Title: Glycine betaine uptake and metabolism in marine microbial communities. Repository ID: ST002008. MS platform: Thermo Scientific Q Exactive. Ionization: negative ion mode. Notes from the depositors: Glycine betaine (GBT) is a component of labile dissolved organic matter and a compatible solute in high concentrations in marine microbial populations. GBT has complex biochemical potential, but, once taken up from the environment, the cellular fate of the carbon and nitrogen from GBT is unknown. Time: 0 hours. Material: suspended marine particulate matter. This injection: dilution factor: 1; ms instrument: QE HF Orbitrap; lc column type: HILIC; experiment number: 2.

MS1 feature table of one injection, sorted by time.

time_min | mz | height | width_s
6.27 | 123.0553 | 3.7e5 | 8
6.27 | 111.0189 | 1.9e5 | 23
6.27 | 72.9920 | 1.1e5 | 6
6.27 | 115.0390 | 9.2e4 | 7
6.28 | 111.0553 | 3.2e5 | 7
6.28 | 122.0349 | 2.9e5 | 9
6.28 | 87.0076 | 1.2e5 | 7
6.30 | 216.0250 | 1.8e5 | 16
6.31 | 135.0667 | 1.3e5 | 7
6.36 | 114.9352 | 5.8e5 | 18
6.36 | 92.0495 | 2.2e5 | 8
6.41 | 122.9665 | 1.6e5 | 140
6.41 | 336.3275 | 1.3e5 | 13
6.42 | 239.1400 | 1.5e5 | 31
6.42 | 74.9926 | 1.3e5 | 11
6.45 | 154.0866 | 1.3e5 | 6
6.45 | 80.9156 | 1.1e5 | 12
6.47 | 102.0549 | 1.1e5 | 16
6.50 | 166.9567 | 1.1e5 | 13
6.53 | 61.0269 | 2.8e5 | 10
6.53 | 193.0502 | 1.9e5 | 49
6.55 | 60.9667 | 6.5e5 | 8
6.56 | 92.0242 | 6.9e5 | 4
6.56 | 82.0286 | 6.0e5 | 5
6.56 | 68.0130 | 5.6e5 | 9
6.56 | 144.0558 | 1.6e5 | 11
6.56 | 112.9845 | 1.1e5 | 18
6.58 | 61.0167 | 4.4e5 | 37
6.58 | 115.0390 | 1.3e5 | 21
6.59 | 213.0891 | 1.1e5 | 6
6.61 | 95.0240 | 2.7e5 | 11
6.64 | 114.9351 | 5.6e5 | 8
6.64 | 237.1244 | 5.3e5 | 153
6.64 | 227.2015 | 1.4e5 | 19
6.64 | 129.0911 | 1.4e5 | 71
6.66 | 99.0188 | 4.8e5 | 5
6.66 | 162.0665 | 2.6e5 | 15
6.66 | 72.0079 | 1.4e5 | 14
6.67 | 61.0049 | 3.0e5 | 12
6.67 | 61.0267 | 2.8e5 | 10
6.67 | 60.9776 | 2.4e5 | 45
6.69 | 188.9388 | 1.6e5 | 65
6.70 | 227.9489 | 2.3e5 | 18
6.72 | 114.9351 | 4.8e5 | 5
6.72 | 60.9795 | 3.6e5 | 16
6.73 | 130.0400 | 6.7e5 | 5
6.73 | 120.0556 | 6.4e5 | 4
6.73 | 171.0669 | 6.2e5 | 18
6.73 | 157.0511 | 5.6e5 | 14
6.73 | 105.0447 | 5.4e5 | 9
6.73 | 146.0715 | 2.7e5 | 10
6.73 | 189.0776 | 1.9e5 | 21
6.73 | 216.0889 | 1.8e5 | 9
6.75 | 560.8762 | 1.4e5 | 56
6.78 | 114.9350 | 4.3e5 | 5
6.78 | 114.0185 | 2.2e5 | 27
6.78 | 144.0558 | 1.6e5 | 7
6.78 | 135.0555 | 9.4e4 | 6
6.80 | 65.0133 | 6.7e5 | 4
6.80 | 120.0556 | 6.1e5 | 5
6.80 | 163.0617 | 5.8e5 | 7
6.80 | 133.0510 | 5.6e5 | 8
6.80 | 136.0506 | 5.5e5 | 5
6.80 | 148.0507 | 4.9e5 | 6
6.80 | 159.0668 | 4.7e5 | 8
6.80 | 150.0664 | 4.7e5 | 6
6.80 | 186.0779 | 4.5e5 | 8
6.80 | 123.0553 | 4.4e5 | 6
6.80 | 134.0350 | 4.3e5 | 7
6.80 | 122.0349 | 4.2e5 | 5
6.80 | 175.0619 | 4.2e5 | 8
6.80 | 138.0663 | 4.1e5 | 4
6.80 | 147.0667 | 4.0e5 | 14
6.80 | 111.0553 | 3.3e5 | 7
6.80 | 177.0774 | 3.2e5 | 8
6.80 | 110.0348 | 3.2e5 | 7
6.80 | 173.0825 | 3.2e5 | 17
6.80 | 172.0621 | 2.9e5 | 7
6.80 | 124.0506 | 2.9e5 | 10
6.80 | 108.0556 | 2.8e5 | 13
6.80 | 96.0556 | 2.5e5 | 21
6.80 | 198.0781 | 2.3e5 | 25
6.80 | 135.0303 | 2.2e5 | 19
6.80 | 162.0778 | 2.1e5 | 11
6.80 | 200.0937 | 1.6e5 | 6
6.80 | 111.0188 | 1.5e5 | 15
6.80 | 121.0396 | 1.3e5 | 15
6.81 | 154.0866 | 1.2e5 | 15
6.83 | 60.9782 | 2.0e5 | 14
6.84 | 114.9351 | 5.9e5 | 11
6.86 | 60.8696 | 7.4e5 | 7
6.86 | 101.0233 | 9.5e4 | 8
6.88 | 61.0270 | 3.1e5 | 24
6.89 | 227.2015 | 1.1e5 | 8
6.91 | 121.0509 | 5.6e5 | 9
6.91 | 136.0506 | 5.3e5 | 4
6.91 | 95.0239 | 2.4e5 | 14
6.91 | 137.0347 | 1.6e5 | 13
6.92 | 60.9567 | 3.4e5 | 43
6.92 | 227.9470 | 2.1e5 | 5
